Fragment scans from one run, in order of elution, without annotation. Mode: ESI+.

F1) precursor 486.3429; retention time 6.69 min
486.3426[100] 385.2776[6] 384.2830[16] 383.2787[41] 272.1578[10] 271.1544[60] 233.1888[8] 165.0893[11] 147.0805[5] 121.0652[17]

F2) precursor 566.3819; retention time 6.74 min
566.3816[100] 548.3728[20] 534.3580[13] 507.2749[16] 494.2682[21] 479.2428[23] 421.2408[31] 413.2157[17] 346.1992[66] 260.1259[41]

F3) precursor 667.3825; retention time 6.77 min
667.3813[100] 608.3556[9] 607.3635[20] 589.3563[8] 385.2039[20] 357.2058[13] 334.1687[14] 333.1691[66] 305.1744[12] 263.1589[10]

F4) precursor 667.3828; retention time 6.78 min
667.3817[100] 608.3690[4] 385.1978[12] 334.1698[15] 333.1674[91] 326.1784[4] 325.1760[7] 306.1757[6] 305.1744[15] 289.1834[4]

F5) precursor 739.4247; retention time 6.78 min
739.4248[100] 379.2111[5] 346.2628[5] 342.2682[6] 341.2674[21]

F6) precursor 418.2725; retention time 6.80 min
418.2720[100] 416.3175[11] 398.3088[14] 233.0786[7] 197.1109[7] 138.0401[4] 117.0711[11]

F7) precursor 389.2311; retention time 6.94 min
389.2317[100] 387.3035[5] 166.0698[4]

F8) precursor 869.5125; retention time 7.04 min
869.5143[100] 851.5062[1] 842.5328[1] 501.2411[2] 381.1975[1]

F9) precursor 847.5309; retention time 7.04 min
847.5318[47] 375.2281[5] 262.1407[4] 245.1345[15] 244.1330[100] 199.1430[7] 156.1005[8] 134.0961[8] 128.1075[5] 100.1106[7]

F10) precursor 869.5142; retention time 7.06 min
869.5150[100] 867.2687[1] 841.5167[1] 763.4297[1] 626.3767[1] 443.7433[1]

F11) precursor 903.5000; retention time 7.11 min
903.4997[100] 875.6050[4] 848.5384[7] 847.5317[5] 344.2650[3] 245.1353[3] 244.1319[15]

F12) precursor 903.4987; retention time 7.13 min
903.5018[100] 875.4964[2] 848.5236[2] 847.5388[3] 670.3661[2] 245.1346[1] 244.1339[7]

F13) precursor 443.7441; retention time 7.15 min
443.7480[100] 422.2471[49] 398.3130[33] 364.2088[50] 323.1996[45] 245.1398[38] 244.1354[56] 140.0536[42] 134.0944[84]

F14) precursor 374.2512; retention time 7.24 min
374.2516[15] 372.2546[5] 245.2263[5] 195.1234[100] 177.1103[9] 151.0974[9] 147.1166[4] 140.0547[11] 133.0850[35] 107.0721[4]

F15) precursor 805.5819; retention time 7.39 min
422.2916[5] 421.2894[26] 420.2872[100] 409.2904[19] 408.2873[69]

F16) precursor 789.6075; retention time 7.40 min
422.2978[6] 421.2913[32] 420.2863[100] 409.2856[5] 408.2869[51] 394.3220[5] 393.3127[11] 392.3127[50] 390.2947[9] 374.2993[4]

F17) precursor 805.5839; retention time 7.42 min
422.2947[5] 421.2906[25] 420.2872[100] 410.2914[3] 409.2914[25] 408.2868[71]

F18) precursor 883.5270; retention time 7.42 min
883.5275[100] 881.5026[9] 501.2505[3] 468.2790[3] 421.2898[4] 420.2816[19] 352.1986[4] 245.1373[4] 244.1352[11] 140.0536[7]

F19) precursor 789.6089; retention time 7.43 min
422.2910[6] 421.2903[26] 420.2869[100] 408.2870[21] 394.3145[4] 393.3162[10] 392.3139[38] 262.1788[6] 250.1776[5] 221.1733[5]

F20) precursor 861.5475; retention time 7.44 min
861.5479[33] 420.2826[6] 344.2577[11] 262.1456[7] 258.1484[23] 245.1368[27] 244.1341[100] 199.1438[13] 134.0962[11] 128.1067[7]

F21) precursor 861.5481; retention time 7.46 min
861.5475[41] 420.2849[14] 259.1516[19] 258.1504[78] 244.1333[100] 199.1445[13] 156.1008[18] 134.0951[14] 111.0792[13] 100.1129[17]

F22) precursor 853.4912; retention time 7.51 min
853.4906[100] 833.4995[3] 497.2717[3] 483.2227[2] 420.2888[7] 140.0528[4] 115.0773[3]

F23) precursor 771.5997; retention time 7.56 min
421.2917[9] 420.2868[18] 376.3173[7] 375.3054[36] 374.3037[100]

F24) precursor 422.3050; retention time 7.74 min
422.3053[100] 420.2880[16] 140.0529[1]

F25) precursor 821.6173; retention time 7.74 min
424.3097[4] 423.3067[31] 422.3044[100] 421.2899[6] 420.2883[16]

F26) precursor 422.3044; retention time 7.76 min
422.3037[100] 420.2874[16] 318.1613[1] 179.1018[1] 140.0508[1] 95.0844[1]

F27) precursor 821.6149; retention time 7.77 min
424.3096[4] 423.3061[27] 422.3033[100] 421.2896[5] 420.2869[15]

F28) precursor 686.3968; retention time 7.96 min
686.3970[100] 682.4291[10] 149.0588[13] 131.0901[17]

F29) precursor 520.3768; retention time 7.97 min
520.3751[100] 450.3189[6] 449.3225[6] 448.3203[13] 240.0803[4] 183.0699[3] 172.0980[3] 158.0778[3] 121.0999[2]

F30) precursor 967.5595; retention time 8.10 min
967.5602[100]

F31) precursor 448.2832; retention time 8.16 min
448.2820[100] 403.2830[4] 402.2725[19] 381.3008[4] 380.2928[19] 284.2390[5] 171.1146[4] 139.0968[8] 117.0719[3] 91.0528[4]

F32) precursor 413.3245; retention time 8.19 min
413.3229[100] 411.0641[17] 256.9899[18] 254.9940[33] 191.0226[11] 189.0235[11] 140.0547[18] 126.9738[9] 117.0685[16] 115.0594[8]

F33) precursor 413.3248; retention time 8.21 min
413.3244[100] 411.0621[28] 257.9954[15] 256.9890[34] 254.9930[41] 252.9961[13] 183.0371[14] 181.0414[15] 153.0471[18] 140.0525[52]

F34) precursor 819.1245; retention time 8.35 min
819.1245[87] 817.1267[33] 254.9928[77] 252.9948[77] 217.0186[28] 191.0199[23] 189.0234[30] 181.0418[48] 153.0454[58] 140.0532[100]

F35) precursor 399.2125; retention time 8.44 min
399.2133[100] 382.3179[5] 297.2905[4] 296.2949[14] 227.1781[4] 167.0774[8] 121.1031[6]

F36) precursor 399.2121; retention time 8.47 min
399.2121[100] 381.3358[4] 339.2944[4] 296.2964[7]

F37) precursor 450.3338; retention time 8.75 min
450.3331[100] 448.3143[6]

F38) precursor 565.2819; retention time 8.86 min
565.2809[100] 534.2607[8] 533.2569[14] 505.2559[9] 493.2583[6] 492.2521[12] 461.2591[8] 460.2282[10] 421.2332[7] 166.0695[8]

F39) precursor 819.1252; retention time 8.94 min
819.1267[16] 817.1210[7] 496.3643[4] 495.3618[7] 254.9832[4] 201.1652[7] 200.1657[28] 141.0553[8] 140.0537[100] 98.0055[5]

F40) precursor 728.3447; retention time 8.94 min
728.3514[11] 710.3366[10] 497.3718[12] 496.3661[33] 495.3649[95] 255.1021[16] 254.1009[100] 173.1010[7] 172.1285[10] 172.0969[53]

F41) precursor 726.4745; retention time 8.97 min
497.3706[8] 496.3713[39] 495.3645[99] 255.1040[13] 254.1003[100] 252.1284[8] 251.1350[8] 186.1110[6] 173.1009[6] 172.0967[40]

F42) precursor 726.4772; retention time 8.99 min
497.3753[8] 496.3684[19] 495.3658[100] 255.1073[8] 254.1008[96] 253.1083[8] 252.1283[11] 185.0431[14] 173.0989[15] 172.0981[45]

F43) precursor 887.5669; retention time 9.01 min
887.5626[6] 496.3668[9] 495.3680[6] 417.1841[18] 416.1911[26] 415.1881[100] 300.1475[4] 221.1567[4] 172.1155[26] 116.0537[7]

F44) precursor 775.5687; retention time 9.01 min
775.5720[30] 759.5508[5] 758.5386[10] 495.3673[11] 420.2887[3] 415.1865[4] 202.1657[4] 201.1663[14] 200.1642[100]

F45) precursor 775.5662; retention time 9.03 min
775.5673[38] 760.5456[6] 759.5390[14] 758.5399[24] 496.3716[6] 495.3645[16] 233.1896[7] 201.1672[9] 200.1649[100] 156.1362[9]

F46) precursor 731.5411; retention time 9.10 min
731.5448[47] 715.5139[8] 714.5158[23] 711.3621[3] 277.2152[4] 201.1670[17] 200.1648[100] 156.1418[5] 144.1001[5]

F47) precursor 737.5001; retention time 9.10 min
737.4999[100] 735.3939[8] 733.5492[5] 495.3636[6] 268.1171[11] 200.1679[12]

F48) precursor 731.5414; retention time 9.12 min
731.5397[25] 716.5171[3] 715.5165[10] 714.5187[9] 202.1681[4] 201.1671[18] 200.1649[100] 156.1398[9] 144.1033[5] 124.0917[3]

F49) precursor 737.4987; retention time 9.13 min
737.4996[100] 733.5533[9] 495.3706[13] 287.1560[7] 268.1141[7] 266.1507[7] 201.1732[8] 200.1672[16] 172.1030[7]

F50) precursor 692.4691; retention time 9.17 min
692.4708[100] 689.5144[5] 672.4839[4] 495.3651[5] 357.2450[4] 201.1664[12] 200.1661[18] 144.1061[4]

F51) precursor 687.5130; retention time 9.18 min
687.5132[27] 671.4926[11] 670.4872[34] 233.1874[3] 202.1744[4] 201.1684[33] 200.1646[100] 156.1371[9] 100.0738[5]

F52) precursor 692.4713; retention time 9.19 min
692.4717[100] 689.5189[1] 673.4763[1] 672.4905[1] 671.4965[1] 436.2189[1] 202.1730[2] 201.1692[4] 200.1648[8] 156.1404[2]

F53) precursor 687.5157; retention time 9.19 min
687.5162[25] 672.4980[5] 671.4920[8] 670.4882[22] 201.1685[17] 200.1647[100] 156.1384[6] 144.1015[4]

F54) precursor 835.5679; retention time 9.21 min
835.5662[100] 817.5476[14] 722.4740[7] 641.4092[10] 511.3381[8] 460.3114[6] 459.3071[26] 400.3210[8] 399.2491[43] 317.1732[8]

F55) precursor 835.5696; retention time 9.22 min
835.5675[100] 817.5623[8] 721.5010[5] 641.4110[7] 537.2327[5] 511.3319[7] 460.3125[11] 459.3090[17] 400.2519[5] 399.2474[45]

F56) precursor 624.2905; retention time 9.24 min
624.2921[100] 622.0290[31] 605.2784[36] 574.2572[22] 573.2533[50] 547.2739[16] 546.2526[51] 545.2548[85] 535.2759[16] 476.2170[16]

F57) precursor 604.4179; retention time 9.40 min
604.4185[100] 601.3447[2] 431.2794[3] 367.3374[3] 361.2340[2] 282.1641[2] 255.1395[2] 201.1721[2] 200.1648[2] 108.0756[2]

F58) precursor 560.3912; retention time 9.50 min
560.3915[100] 448.2624[8] 224.1189[5]

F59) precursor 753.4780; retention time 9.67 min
753.4752[100] 750.5145[11] 564.3512[12] 563.3505[26] 539.3372[6] 538.3408[9] 537.3413[41] 218.1423[26] 217.1454[15] 216.1413[19]

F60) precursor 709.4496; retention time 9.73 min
709.4497[100] 707.4728[16] 521.3379[22] 520.3292[22] 519.3307[46] 494.3137[29] 493.3137[50] 219.1396[12] 218.1366[26] 217.1432[11]

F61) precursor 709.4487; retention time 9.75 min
709.4495[100] 521.3383[6] 520.3322[14] 519.3280[40] 494.3163[21] 493.3122[66] 219.1423[5] 218.1394[13] 217.1427[12] 216.1421[8]

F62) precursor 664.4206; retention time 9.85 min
664.4207[100] 662.4434[7] 476.3081[17] 475.3030[57] 450.2937[22] 449.2891[48] 254.0988[9] 218.1399[18] 217.1449[15] 216.1435[11]

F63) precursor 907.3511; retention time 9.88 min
907.3500[100] 904.6370[5] 887.3745[6] 886.3701[11] 515.1940[11] 119.0868[13]

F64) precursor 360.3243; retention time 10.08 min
360.3233[100] 105.0719[2]

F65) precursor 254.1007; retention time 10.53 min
254.1016[40] 195.0800[5] 194.0803[10] 186.1142[10] 173.0995[20] 172.0978[100] 158.0827[8] 140.0538[6]

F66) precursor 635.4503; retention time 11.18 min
635.4473[100] 510.3024[5] 509.3063[3]

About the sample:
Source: Cyanobacteria
Mass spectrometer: maXis
Data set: Cyanobacteria Plate 32 33 34
